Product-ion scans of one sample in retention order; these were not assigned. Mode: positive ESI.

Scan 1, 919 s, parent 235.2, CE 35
strong (>30%): 86.1

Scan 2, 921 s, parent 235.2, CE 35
strong (>30%): 86.1

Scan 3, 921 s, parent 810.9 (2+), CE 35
strong (>30%): 680.1 736.4 737.0 1164.5
medium (5-30%): 665.9 666.5 681.0 722.4 723.1 727.7 788.2 793.2 794.0 1065.5 1066.5 1165.6 1221.6 1222.6

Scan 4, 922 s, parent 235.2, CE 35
strong (>30%): 86.1

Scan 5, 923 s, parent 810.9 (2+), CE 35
strong (>30%): 680.1 736.6
medium (5-30%): 666.1 722.4 723.0 788.1 793.2 1065.5 1164.5 1165.5 1221.6
weak (<5%): 308.2 681.0 727.7 801.7 994.5 1066.5 1222.7

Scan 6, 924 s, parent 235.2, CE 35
strong (>30%): 86.1

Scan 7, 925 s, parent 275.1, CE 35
strong (>30%): 152.2 185.1 257.1 266.2
medium (5-30%): 101.1 113.2 146.3 174.2 191.4 194.7 210.7 213.2 228.9 244.8 245.5 247.1 251.2 252.2

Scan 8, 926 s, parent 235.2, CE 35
strong (>30%): 86.2

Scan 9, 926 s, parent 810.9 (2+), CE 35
strong (>30%): 679.8 736.6
medium (5-30%): 665.9 666.5 680.5 722.7 727.7 737.5 788.1 793.5 1065.5 1164.5 1165.6 1221.6
weak (<5%): 801.8 994.5 1066.5 1222.6

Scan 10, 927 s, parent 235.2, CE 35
strong (>30%): 86.1

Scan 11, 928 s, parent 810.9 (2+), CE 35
strong (>30%): 680.1 736.6
medium (5-30%): 666.1 722.7 737.4 787.9 788.5 793.1 1065.5 1164.5 1165.5 1221.6
weak (<5%): 681.0 727.7 801.7 994.5 1066.5 1222.6

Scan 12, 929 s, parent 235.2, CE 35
strong (>30%): 86.1

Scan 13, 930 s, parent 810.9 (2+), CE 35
strong (>30%): 679.9 680.5 736.4 737.0
medium (5-30%): 665.9 666.6 722.6 727.7 788.1 793.4 994.4 1065.5 1066.6 1164.5 1165.5 1221.6 1222.6
weak (<5%): 801.6

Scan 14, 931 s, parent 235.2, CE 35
strong (>30%): 86.1

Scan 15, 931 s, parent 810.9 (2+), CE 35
strong (>30%): 679.8 736.6
medium (5-30%): 665.8 666.5 680.5 722.6 737.5 788.2 793.2 1065.5 1164.5 1165.6 1221.6
weak (<5%): 727.7 801.6 994.4 1066.5 1222.6

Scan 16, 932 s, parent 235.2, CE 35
strong (>30%): 86.1

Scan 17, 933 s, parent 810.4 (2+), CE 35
strong (>30%): 680.1 736.6
medium (5-30%): 666.1 722.7 727.7 737.4 788.1 793.2 1065.5 1164.5 1165.6 1221.6
weak (<5%): 681.0 801.6 994.4 995.5 1066.5 1222.6

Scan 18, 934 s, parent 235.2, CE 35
strong (>30%): 86.1

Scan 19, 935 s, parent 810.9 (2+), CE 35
strong (>30%): 679.9 736.6
medium (5-30%): 666.1 680.5 722.6 737.4 788.2 793.6 1065.5 1164.5 1165.6 1221.5
weak (<5%): 728.0 792.7 801.7 994.4 1066.5 1222.5

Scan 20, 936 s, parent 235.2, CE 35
strong (>30%): 86.1

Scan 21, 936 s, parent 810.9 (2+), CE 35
strong (>30%): 679.8 680.5 736.4 737.0
medium (5-30%): 665.8 666.5 722.4 723.0 727.7 788.1 793.6 994.4 1065.5 1066.5 1164.5 1165.5 1221.5 1222.6

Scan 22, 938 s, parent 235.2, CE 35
strong (>30%): 86.1

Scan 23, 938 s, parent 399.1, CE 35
strong (>30%): 219.2 237.0 351.1 381.1
medium (5-30%): 185.1 203.1
weak (<5%): 309.3 337.2 355.2 384.3

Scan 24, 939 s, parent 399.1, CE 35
strong (>30%): 219.1 237.2 351.2 381.2
medium (5-30%): 185.1 203.0
weak (<5%): 337.1 355.3 369.2 374.8 382.3 384.2

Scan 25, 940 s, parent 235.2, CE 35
strong (>30%): 86.1

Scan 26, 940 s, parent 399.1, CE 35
strong (>30%): 219.1 237.1 351.2 381.2
medium (5-30%): 203.1
weak (<5%): 185.1 337.2 384.1

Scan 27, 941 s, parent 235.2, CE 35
strong (>30%): 86.1

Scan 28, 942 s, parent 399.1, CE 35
strong (>30%): 219.2 237.1 381.1
medium (5-30%): 203.1 351.1
weak (<5%): 185.1

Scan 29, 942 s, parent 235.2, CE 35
strong (>30%): 86.1

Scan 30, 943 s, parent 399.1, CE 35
strong (>30%): 219.1 237.1
medium (5-30%): 203.1 351.1 381.2
weak (<5%): 185.1

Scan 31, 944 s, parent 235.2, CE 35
strong (>30%): 86.1

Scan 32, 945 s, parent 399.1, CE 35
strong (>30%): 219.1 237.2
medium (5-30%): 203.1 351.1 381.1
weak (<5%): 185.1

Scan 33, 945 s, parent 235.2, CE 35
strong (>30%): 86.1

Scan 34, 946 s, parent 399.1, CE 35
strong (>30%): 219.1 237.2
medium (5-30%): 203.1 381.2
weak (<5%): 351.2

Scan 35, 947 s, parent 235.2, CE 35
strong (>30%): 86.1

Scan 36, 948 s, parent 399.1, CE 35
strong (>30%): 219.1 237.1
medium (5-30%): 203.2 381.1
weak (<5%): 185.0 351.2

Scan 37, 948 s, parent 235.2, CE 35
strong (>30%): 86.1

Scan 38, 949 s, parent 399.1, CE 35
strong (>30%): 219.1 237.1
medium (5-30%): 203.2 381.1

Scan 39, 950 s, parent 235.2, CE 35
strong (>30%): 86.1

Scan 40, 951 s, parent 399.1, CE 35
strong (>30%): 219.1 237.1
medium (5-30%): 203.1 381.2

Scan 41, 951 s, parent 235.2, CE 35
strong (>30%): 86.1

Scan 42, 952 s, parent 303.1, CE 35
strong (>30%): 163.1
medium (5-30%): 145.1 146.1

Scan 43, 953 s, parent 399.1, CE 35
strong (>30%): 219.0 237.1
medium (5-30%): 203.1 381.2

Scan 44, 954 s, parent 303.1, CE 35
strong (>30%): 163.1
medium (5-30%): 145.1 146.1

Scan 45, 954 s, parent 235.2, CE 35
strong (>30%): 86.1

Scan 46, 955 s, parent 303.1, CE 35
strong (>30%): 163.1
medium (5-30%): 145.1 146.1

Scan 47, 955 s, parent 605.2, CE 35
strong (>30%): 393.2
medium (5-30%): 363.2 367.3 385.3 394.4 395.3 409.1 443.3 460.7 489.1 500.4 501.4 529.2 531.3 535.3 587.3
weak (<5%): 303.2 380.9

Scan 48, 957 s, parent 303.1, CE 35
strong (>30%): 163.1
medium (5-30%): 145.1 146.1

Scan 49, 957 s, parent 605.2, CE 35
strong (>30%): 393.2
medium (5-30%): 361.2 366.4 367.3 394.2 395.3 409.3 474.8 501.4 517.3 571.0 587.2
weak (<5%): 300.9 303.0 444.4 526.0 529.5 596.3

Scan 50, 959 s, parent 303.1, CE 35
strong (>30%): 163.1
medium (5-30%): 145.1 146.0

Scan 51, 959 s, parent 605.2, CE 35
strong (>30%): 303.3 393.3 394.3 531.8
medium (5-30%): 293.1 362.3 366.3 367.1 378.4 382.9 395.3 443.3 482.4 500.4 501.3 529.2 545.4 587.3

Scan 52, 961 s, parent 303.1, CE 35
strong (>30%): 163.1
medium (5-30%): 145.1 146.1

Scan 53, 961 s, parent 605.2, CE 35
strong (>30%): 303.1 393.2 531.6
medium (5-30%): 231.2 302.4 394.4 395.0 401.9 422.3 465.2 474.6 485.4 493.6 500.9 517.9 527.3 555.2 596.6

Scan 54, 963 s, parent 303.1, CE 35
strong (>30%): 163.1
medium (5-30%): 145.1 146.1

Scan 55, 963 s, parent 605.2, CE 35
strong (>30%): 303.0
medium (5-30%): 209.2 227.3 360.2 393.3 394.3 395.4 402.3 475.5 483.8 500.6 501.5 517.3 531.8 546.2 588.6 590.6
weak (<5%): 526.9

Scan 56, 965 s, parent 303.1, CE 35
strong (>30%): 163.1
medium (5-30%): 145.1 146.1

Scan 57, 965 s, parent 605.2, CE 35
strong (>30%): 302.8 393.4 394.3
medium (5-30%): 395.2 410.2 413.3 441.9 459.1 465.1 501.3 529.5

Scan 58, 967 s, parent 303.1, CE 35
strong (>30%): 163.1
medium (5-30%): 145.1 146.1

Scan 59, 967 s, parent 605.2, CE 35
strong (>30%): 303.1 393.3 485.3
medium (5-30%): 258.1 360.9 367.2 394.4 395.6 396.2 410.3 413.2 476.4 500.0 573.1 573.8 587.1
weak (<5%): 428.5

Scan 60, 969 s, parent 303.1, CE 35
strong (>30%): 163.1
medium (5-30%): 145.0 146.0

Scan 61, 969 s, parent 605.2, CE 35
strong (>30%): 303.1 393.2 474.6
medium (5-30%): 195.5 205.2 301.2 394.1 408.9 500.5 531.3 571.2 588.5
weak (<5%): 327.3 366.3 511.1 534.3 541.4 573.3

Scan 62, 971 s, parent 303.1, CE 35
strong (>30%): 163.1
medium (5-30%): 145.1 146.1

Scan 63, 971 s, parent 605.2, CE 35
strong (>30%): 303.0 393.2
medium (5-30%): 308.3 394.3 450.4 474.7 489.9 531.2
weak (<5%): 290.2 314.4 329.4 337.4 463.2 545.2 555.5 573.3 587.4

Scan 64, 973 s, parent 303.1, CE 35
strong (>30%): 163.1
medium (5-30%): 145.1 146.0

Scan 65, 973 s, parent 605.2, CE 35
strong (>30%): 303.0 393.2 501.4
medium (5-30%): 360.4 363.3 394.2 409.5 418.2 474.6 485.6 517.3 532.0 560.5 573.3 587.2 589.4
weak (<5%): 350.1 382.3

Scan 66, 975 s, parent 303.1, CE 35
strong (>30%): 163.1
medium (5-30%): 145.1 146.1

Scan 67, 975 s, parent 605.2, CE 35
strong (>30%): 303.1 393.4
medium (5-30%): 409.2 438.6 474.8 501.2 531.3
weak (<5%): 394.3 399.3 583.1 590.2

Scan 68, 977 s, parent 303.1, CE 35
strong (>30%): 163.1
medium (5-30%): 145.0 146.1

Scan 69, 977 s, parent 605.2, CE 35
strong (>30%): 303.0 393.3
medium (5-30%): 361.1 394.3 531.4
weak (<5%): 225.4 238.1 391.3 462.3 501.5 576.1

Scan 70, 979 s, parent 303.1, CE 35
strong (>30%): 163.1
medium (5-30%): 145.1 146.1

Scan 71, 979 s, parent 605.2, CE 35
strong (>30%): 303.0 393.3
medium (5-30%): 392.7 501.4 531.3 577.5
weak (<5%): 308.0 364.4 394.3 409.4 485.5 500.5 502.3 586.9

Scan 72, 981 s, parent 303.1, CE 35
strong (>30%): 163.1
medium (5-30%): 145.1 146.1

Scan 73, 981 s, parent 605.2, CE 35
strong (>30%): 302.9 531.8
medium (5-30%): 393.1 394.0 402.5 575.0 588.6
weak (<5%): 254.4

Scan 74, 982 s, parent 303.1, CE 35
strong (>30%): 163.1
medium (5-30%): 145.1 146.1

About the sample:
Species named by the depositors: Eucommia ulmoides
Instrument: LTQ-FT (Thermo Fisher Scientific)
This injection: organism: Eucommia ulmoides; tissue: leaf; isolate: KDRI2022_SE33_EU0001
Data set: Eucommia ulmoides leaf metabolite analysis
